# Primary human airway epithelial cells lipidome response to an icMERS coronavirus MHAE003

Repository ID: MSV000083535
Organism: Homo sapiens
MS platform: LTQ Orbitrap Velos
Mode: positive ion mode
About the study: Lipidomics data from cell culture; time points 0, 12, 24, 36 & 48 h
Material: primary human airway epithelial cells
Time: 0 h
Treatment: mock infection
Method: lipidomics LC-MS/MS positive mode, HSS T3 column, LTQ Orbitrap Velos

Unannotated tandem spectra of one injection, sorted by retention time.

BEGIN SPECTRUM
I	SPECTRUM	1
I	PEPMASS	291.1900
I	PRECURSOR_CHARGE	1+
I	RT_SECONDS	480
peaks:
123.1187,6
149.0198,26
163.1571,9
165.1677,5
169.0913,9
179.1545,6
189.1360,5
191.1912,4
203.2369,5
205.0366,6
209.1233,36
213.1843,5
215.1532,4
217.1366,12
218.1255,4
219.2094,6
221.2117,5
229.2406,5
231.1404,28
233.2568,17
234.9897,9
245.0085,15
249.0092,13
255.0921,12
272.2422,7
273.1573,100
274.1286,14
END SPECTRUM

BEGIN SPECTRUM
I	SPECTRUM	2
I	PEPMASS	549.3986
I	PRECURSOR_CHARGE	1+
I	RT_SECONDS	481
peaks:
156.0820,11
174.0718,22
376.2751,57
531.4501,100
END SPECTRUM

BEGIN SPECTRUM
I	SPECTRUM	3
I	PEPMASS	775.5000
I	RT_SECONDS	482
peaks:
398.3029,57
399.2855,100
400.2538,61
758.5491,7
END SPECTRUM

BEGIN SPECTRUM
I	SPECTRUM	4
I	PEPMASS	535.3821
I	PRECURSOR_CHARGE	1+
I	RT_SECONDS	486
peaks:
142.1222,100
160.1327,68
376.2586,15
END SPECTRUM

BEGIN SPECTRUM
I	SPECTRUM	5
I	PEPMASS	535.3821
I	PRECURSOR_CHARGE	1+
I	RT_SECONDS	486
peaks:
142.0495,8
160.0729,14
376.3004,88
517.4282,100
END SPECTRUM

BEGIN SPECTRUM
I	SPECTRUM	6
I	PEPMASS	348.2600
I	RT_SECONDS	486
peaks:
136.0612,3
163.1113,3
222.1236,1
264.1335,17
292.2010,6
301.2124,1
306.1802,13
330.2304,1
330.2719,1
348.2634,100
END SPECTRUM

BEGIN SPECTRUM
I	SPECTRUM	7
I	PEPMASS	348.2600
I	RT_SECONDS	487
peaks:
99.0976,5
149.1869,4
163.0522,18
264.1222,100
265.1321,18
288.2824,6
292.1877,52
292.9727,5
297.2892,4
302.2151,5
303.3127,4
304.2318,15
306.2051,70
312.2753,4
313.2425,6
316.0877,9
320.3838,10
324.8903,6
330.2729,76
331.2375,10
END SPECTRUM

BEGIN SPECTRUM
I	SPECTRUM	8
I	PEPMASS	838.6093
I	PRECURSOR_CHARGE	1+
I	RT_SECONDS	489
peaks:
207.9863,10
458.2925,9
462.4719,13
463.5263,20
555.5484,7
556.5768,9
631.8403,31
647.4869,7
651.2479,51
653.7466,100
674.5681,8
681.0731,7
684.5309,9
687.3771,7
740.8761,20
751.5920,42
752.7209,10
753.5511,12
754.3944,6
757.6841,17
775.6122,25
781.1704,7
792.9507,11
806.5265,21
808.5490,11
816.2981,12
820.5677,6
821.6652,17
END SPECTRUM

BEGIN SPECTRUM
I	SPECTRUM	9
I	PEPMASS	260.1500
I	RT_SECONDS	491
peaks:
137.1621,8
149.1961,9
175.1865,12
185.2060,5
199.2501,7
201.1829,21
202.1013,6
203.1464,41
213.1738,5
215.2675,6
217.1035,100
218.1461,26
231.2681,10
241.2523,28
242.2155,11
245.2069,35
END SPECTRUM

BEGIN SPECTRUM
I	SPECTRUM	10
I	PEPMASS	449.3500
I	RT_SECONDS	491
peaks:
376.2585,100
377.2618,12
449.3477,29
END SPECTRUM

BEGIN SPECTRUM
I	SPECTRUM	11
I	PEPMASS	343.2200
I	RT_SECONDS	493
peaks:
138.1501,5
167.2000,4
185.2072,6
203.1572,4
205.1867,6
221.1353,9
225.0717,5
229.2070,5
240.2711,6
243.1429,15
258.2244,11
259.2460,11
260.1302,41
269.2790,6
271.1075,4
283.1902,15
285.0984,12
286.2561,28
287.2181,9
297.2379,9
299.2202,6
301.1770,6
307.2717,12
308.1946,8
311.3755,11
325.1607,100
326.2344,14
328.2536,13
END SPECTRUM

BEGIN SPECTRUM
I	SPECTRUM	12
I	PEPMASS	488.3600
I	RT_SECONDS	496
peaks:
113.0927,75
362.2456,5
374.2965,5
376.3481,100
377.2529,5
428.4192,4
470.4361,27
471.3977,9
END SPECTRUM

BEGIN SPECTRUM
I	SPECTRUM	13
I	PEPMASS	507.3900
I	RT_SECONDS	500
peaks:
132.0717,34
353.3144,5
368.3693,5
376.3568,20
395.2836,100
489.3616,13
END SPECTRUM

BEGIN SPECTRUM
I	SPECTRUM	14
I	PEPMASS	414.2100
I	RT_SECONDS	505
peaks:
195.2227,6
223.1931,5
225.0670,7
226.2411,5
255.2596,8
281.2961,9
311.3139,6
312.3523,14
313.2946,13
325.2148,5
329.3091,5
330.3116,9
331.2101,6
339.3177,9
340.3470,6
351.4162,7
353.3203,12
354.4089,15
368.3906,7
377.7005,8
378.3864,17
379.3967,23
381.3118,9
382.3836,6
395.4162,24
396.3649,71
397.3073,100
398.0350,8
END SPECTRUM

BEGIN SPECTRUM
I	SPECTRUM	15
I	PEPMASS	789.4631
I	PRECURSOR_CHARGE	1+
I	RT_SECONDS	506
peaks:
414.2049,100
432.2155,21
604.5356,11
END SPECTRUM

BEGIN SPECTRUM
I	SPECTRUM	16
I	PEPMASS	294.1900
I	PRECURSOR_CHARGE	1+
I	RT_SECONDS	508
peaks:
192.2157,4
209.1460,61
210.1375,100
211.2061,13
219.1268,6
275.3098,12
276.2180,29
END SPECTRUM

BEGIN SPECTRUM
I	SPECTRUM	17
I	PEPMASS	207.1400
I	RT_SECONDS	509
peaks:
121.0957,6
123.0948,10
133.1432,6
135.0599,13
137.1307,8
147.1487,10
149.1602,34
150.0603,8
151.0384,16
161.1607,13
163.1281,14
164.1779,5
165.1945,24
179.1500,10
189.0618,100
END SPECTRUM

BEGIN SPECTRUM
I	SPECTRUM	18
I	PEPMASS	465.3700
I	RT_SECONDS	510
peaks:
347.2687,4
352.2889,7
353.3532,9
363.4260,4
376.4601,70
377.4216,100
378.3175,99
379.3021,8
391.3474,5
395.4027,5
405.2621,16
407.2756,11
419.2650,9
433.3665,7
447.4253,31
448.4070,6
END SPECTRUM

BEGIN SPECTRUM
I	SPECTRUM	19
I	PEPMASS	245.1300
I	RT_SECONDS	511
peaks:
123.1100,19
135.1370,8
149.1823,17
150.9814,5
161.1161,8
162.1253,11
165.2094,9
173.0750,12
175.1479,7
185.2352,5
187.1278,39
189.0875,44
199.1999,7
201.2311,42
203.1198,100
213.1654,8
217.2088,40
227.1779,57
END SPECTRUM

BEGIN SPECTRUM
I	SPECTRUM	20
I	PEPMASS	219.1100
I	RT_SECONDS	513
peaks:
135.0468,28
136.1452,5
149.0642,10
159.1577,7
175.1168,4
177.1501,15
191.1085,100
192.1017,73
201.1529,38
END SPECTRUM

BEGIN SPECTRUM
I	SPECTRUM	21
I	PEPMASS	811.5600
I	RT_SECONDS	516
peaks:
333.1570,18
366.1877,18
398.4556,12
401.2916,14
418.5017,44
434.3361,22
435.3543,36
436.3797,92
472.3844,18
499.4625,11
504.2574,19
546.4500,19
553.7950,19
555.2607,14
604.1234,16
604.8343,25
626.6245,16
655.6671,34
657.7922,18
660.4911,17
698.5604,16
724.3726,14
730.2966,17
751.5658,12
773.8376,23
775.7122,100
779.5341,42
793.7913,34
END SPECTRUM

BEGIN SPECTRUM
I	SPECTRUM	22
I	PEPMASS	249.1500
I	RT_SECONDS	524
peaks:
127.0592,100
135.0291,7
149.0058,22
175.0815,5
189.0951,10
191.0900,5
203.2172,9
207.1060,7
217.0795,10
221.0956,5
231.1449,59
END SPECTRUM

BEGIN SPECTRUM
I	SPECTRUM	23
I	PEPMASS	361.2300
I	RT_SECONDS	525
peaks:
123.0800,4
140.1426,5
149.0593,14
219.1373,15
277.1795,9
303.1892,37
304.1916,100
304.2990,24
305.1940,26
345.2322,7
END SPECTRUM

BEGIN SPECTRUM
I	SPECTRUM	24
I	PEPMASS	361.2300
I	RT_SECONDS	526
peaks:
123.0627,6
195.1696,5
219.1045,13
260.1412,10
287.2207,5
301.1515,11
303.2086,40
304.2528,100
305.1797,22
315.2813,6
317.1877,6
318.9138,5
325.3066,7
329.2493,4
333.2852,5
342.3141,7
343.2437,78
344.2552,15
END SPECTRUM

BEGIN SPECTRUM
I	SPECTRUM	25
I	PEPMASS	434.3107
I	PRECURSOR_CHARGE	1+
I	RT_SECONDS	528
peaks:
166.0193,5
185.2039,7
284.3569,10
332.2687,5
334.9471,9
374.4024,5
375.3044,5
376.4224,100
377.3896,11
END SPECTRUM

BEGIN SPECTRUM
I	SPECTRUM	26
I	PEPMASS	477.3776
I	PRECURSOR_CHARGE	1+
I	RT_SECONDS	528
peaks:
102.1145,100
209.1116,7
376.3163,56
377.3142,25
378.3787,8
END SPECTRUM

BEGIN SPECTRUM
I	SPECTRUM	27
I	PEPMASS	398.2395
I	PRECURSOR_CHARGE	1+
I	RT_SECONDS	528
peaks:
298.2573,7
299.2310,12
324.2877,8
326.3004,17
338.3275,5
340.4128,4
363.3032,8
380.3235,100
381.3531,21
END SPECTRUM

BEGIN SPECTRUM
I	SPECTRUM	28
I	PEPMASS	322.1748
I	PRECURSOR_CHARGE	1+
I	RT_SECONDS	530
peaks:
156.1423,9
207.2567,4
210.1880,4
219.1982,6
220.2370,6
231.2632,5
238.1692,10
248.2155,15
249.0550,6
250.2976,43
262.2375,7
263.2268,6
266.2421,23
285.9894,12
287.1055,4
290.3326,62
291.2718,10
303.1948,43
304.3045,100
305.2823,7
END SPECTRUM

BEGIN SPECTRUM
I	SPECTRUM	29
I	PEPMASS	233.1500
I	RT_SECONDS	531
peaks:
135.0671,46
149.1066,45
161.1073,6
163.1678,5
173.1603,5
175.1275,7
177.2247,11
187.1677,8
189.2418,5
191.2284,8
205.1721,16
215.1557,100
216.0916,4
END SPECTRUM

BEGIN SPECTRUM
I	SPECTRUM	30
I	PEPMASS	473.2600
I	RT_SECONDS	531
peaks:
253.1614,18
265.2197,19
267.2779,9
283.1836,17
297.2558,9
341.3482,23
353.3252,12
355.2853,10
357.2842,14
370.2675,23
371.2717,16
374.2964,100
376.3293,9
388.3273,18
397.4087,15
399.3581,11
409.2154,9
412.4175,14
413.3000,31
415.3210,35
417.2438,14
426.4283,28
427.3557,9
438.2821,9
441.3657,30
454.3162,23
455.3828,92
456.3105,27
END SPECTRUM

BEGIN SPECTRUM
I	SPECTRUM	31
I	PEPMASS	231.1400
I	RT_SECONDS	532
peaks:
109.1387,63
121.1415,47
123.1486,38
133.1174,12
135.1458,27
137.1696,13
149.0939,30
161.1588,47
171.2172,5
175.1369,100
189.2110,73
203.1967,58
213.1916,45
214.1249,6
END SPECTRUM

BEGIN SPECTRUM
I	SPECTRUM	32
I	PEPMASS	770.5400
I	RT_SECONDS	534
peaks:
194.8008,39
269.1853,36
295.2149,48
335.3534,40
361.2612,46
381.3362,50
395.4099,64
402.3228,52
469.0864,34
489.3372,55
493.5330,49
507.4070,37
564.5161,33
629.7810,70
658.5687,54
670.0437,33
685.7019,56
691.1177,58
709.2631,97
711.0399,33
712.6202,94
714.6229,43
733.8385,53
735.6384,64
738.5565,86
740.4224,69
752.4258,99
753.6426,100
END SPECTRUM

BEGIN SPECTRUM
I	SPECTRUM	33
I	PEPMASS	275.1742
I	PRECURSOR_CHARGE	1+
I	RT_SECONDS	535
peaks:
149.0542,14
153.1401,13
191.1042,5
201.2389,5
215.2130,13
219.1328,39
229.2534,17
231.2177,47
233.1552,6
247.1977,23
257.2148,100
258.2839,5
END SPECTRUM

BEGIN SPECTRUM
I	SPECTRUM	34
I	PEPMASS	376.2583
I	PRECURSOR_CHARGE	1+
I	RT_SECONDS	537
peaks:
209.2050,6
275.2411,10
292.2947,9
293.2951,100
294.3142,6
302.2131,41
358.2722,84
359.3211,6
END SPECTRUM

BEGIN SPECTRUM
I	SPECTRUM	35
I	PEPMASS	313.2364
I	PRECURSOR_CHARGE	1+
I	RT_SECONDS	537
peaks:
99.0398,19
123.0712,5
137.1026,4
140.1581,6
143.0678,5
151.1951,4
155.1759,8
170.9818,14
191.1154,20
207.1964,13
225.1666,33
229.1726,4
239.1682,5
240.1633,4
249.1856,7
253.2119,10
255.2034,7
267.1725,23
271.2242,6
277.1710,16
283.1734,16
295.1901,100
296.1505,6
END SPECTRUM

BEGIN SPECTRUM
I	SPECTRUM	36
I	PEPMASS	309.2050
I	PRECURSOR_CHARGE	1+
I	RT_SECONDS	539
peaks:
140.1442,5
195.1465,100
207.1537,12
235.2651,6
237.1121,11
249.2310,5
250.2778,6
253.1727,7
273.1399,5
277.2211,4
291.1967,49
END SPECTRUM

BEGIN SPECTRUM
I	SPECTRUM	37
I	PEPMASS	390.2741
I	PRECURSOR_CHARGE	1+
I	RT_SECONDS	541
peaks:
288.3107,8
292.2683,14
293.3199,13
302.3146,6
306.2320,53
307.2364,31
308.2296,15
316.2646,14
330.3019,4
332.3735,4
348.4132,5
354.3267,6
355.3307,4
358.4331,6
360.4089,5
371.3192,19
372.3481,100
373.3119,14
END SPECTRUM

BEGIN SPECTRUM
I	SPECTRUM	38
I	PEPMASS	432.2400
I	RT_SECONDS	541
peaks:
100.1118,25
113.0593,14
119.9065,13
133.0852,26
140.1067,17
149.0589,22
160.1962,11
173.9301,12
184.1331,49
270.9581,12
292.2034,15
302.1744,20
329.1697,23
330.2161,27
358.2179,14
372.2453,26
374.2433,100
376.2225,92
386.2685,13
390.2721,25
400.3065,16
414.1699,54
414.2667,25
432.2353,98
END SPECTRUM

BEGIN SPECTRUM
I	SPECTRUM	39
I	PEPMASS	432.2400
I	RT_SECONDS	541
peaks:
329.1782,6
330.1716,7
348.3199,6
358.3303,4
372.3996,10
374.3194,32
376.2585,16
387.3268,7
397.2891,6
400.3267,13
413.4233,10
414.3251,83
415.3024,100
417.3385,4
END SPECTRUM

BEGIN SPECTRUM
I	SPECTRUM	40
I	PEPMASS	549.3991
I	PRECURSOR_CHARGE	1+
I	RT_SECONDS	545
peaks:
156.1008,11
174.1117,18
376.3033,57
409.3767,4
531.4242,100
END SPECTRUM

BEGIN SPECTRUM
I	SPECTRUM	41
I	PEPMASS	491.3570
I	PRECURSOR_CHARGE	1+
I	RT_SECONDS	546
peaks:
116.0379,25
376.2909,100
433.3216,16
473.3466,5
END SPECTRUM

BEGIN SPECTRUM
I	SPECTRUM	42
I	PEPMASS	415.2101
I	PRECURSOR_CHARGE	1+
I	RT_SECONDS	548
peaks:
119.0366,100
120.0084,28
126.9803,6
133.0168,6
277.0957,4
295.1208,20
296.1013,12
332.2321,5
397.2823,5
398.2575,8
END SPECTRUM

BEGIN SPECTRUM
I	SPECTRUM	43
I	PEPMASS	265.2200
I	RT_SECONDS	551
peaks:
109.0890,8
119.1491,4
123.0671,25
125.1004,7
127.0562,14
133.0645,5
137.0851,5
149.0649,9
151.1357,23
159.1160,4
163.1273,5
173.1247,4
181.0469,5
187.1749,8
189.1367,20
205.1737,7
207.2040,10
209.1625,6
219.1302,9
223.1699,7
229.2229,25
247.2019,100
END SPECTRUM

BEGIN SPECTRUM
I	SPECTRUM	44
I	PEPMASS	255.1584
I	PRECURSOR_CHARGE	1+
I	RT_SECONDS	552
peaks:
195.1968,100
209.2003,13
219.2666,5
237.2402,51
END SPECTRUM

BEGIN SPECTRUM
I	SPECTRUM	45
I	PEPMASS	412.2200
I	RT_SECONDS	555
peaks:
123.1157,5
269.2528,4
279.2224,5
293.3306,8
295.2339,9
297.2196,5
298.2497,8
299.3321,11
310.2764,8
311.1875,22
323.3526,5
326.1473,5
328.2673,12
329.1888,16
337.3199,8
338.2360,33
349.2976,4
351.3609,13
352.3322,13
353.3476,6
354.4356,7
375.3161,4
376.2806,5
377.4058,6
379.3159,5
393.3025,36
394.3267,100
395.2952,30
END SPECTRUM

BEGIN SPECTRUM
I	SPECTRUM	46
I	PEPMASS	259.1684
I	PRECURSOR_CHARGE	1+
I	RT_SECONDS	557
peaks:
93.0980,7
135.0704,11
137.0656,60
149.0618,17
163.1430,4
165.1072,9
175.0964,7
185.1184,5
189.1302,9
199.1281,7
201.1508,22
203.0713,100
213.1558,4
215.1466,49
217.1485,72
222.8820,5
231.1827,19
241.1913,53
END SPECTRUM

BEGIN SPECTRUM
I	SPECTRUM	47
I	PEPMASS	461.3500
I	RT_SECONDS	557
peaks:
119.0853,15
120.0887,7
135.0801,4
140.1432,4
374.2430,100
444.1806,41
END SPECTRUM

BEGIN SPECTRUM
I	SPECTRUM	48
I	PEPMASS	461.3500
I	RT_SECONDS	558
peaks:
374.2537,100
374.9565,6
415.2742,5
416.2776,14
443.3111,14
444.2412,32
END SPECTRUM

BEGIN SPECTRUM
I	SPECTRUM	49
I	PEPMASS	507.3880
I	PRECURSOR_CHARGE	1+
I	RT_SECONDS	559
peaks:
132.1380,3
241.1399,9
353.2650,10
395.2627,58
507.3873,100
END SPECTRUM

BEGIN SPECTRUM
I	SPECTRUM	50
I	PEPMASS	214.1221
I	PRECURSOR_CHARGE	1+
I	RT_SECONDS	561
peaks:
112.0997,4
124.1053,8
128.1310,22
138.1834,48
140.1655,4
143.1082,6
153.1679,77
155.1125,6
158.1630,26
161.1532,5
171.1833,12
181.1306,58
184.1990,5
186.1752,12
195.2280,40
196.1502,100
197.1955,55
END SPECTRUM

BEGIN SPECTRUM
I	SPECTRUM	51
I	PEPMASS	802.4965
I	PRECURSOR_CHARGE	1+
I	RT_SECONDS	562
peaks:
426.2572,25
427.5089,55
518.0933,26
553.4458,23
591.5193,20
603.7069,23
617.5563,70
626.5677,27
627.5474,28
644.3621,26
657.5044,20
663.7850,30
689.6405,28
690.5038,52
704.8323,45
717.4380,38
718.4175,26
721.6799,36
741.5128,27
742.5488,55
744.6035,59
766.7247,60
769.3593,39
770.5793,23
772.0479,22
772.8629,29
784.5336,100
785.4625,42
END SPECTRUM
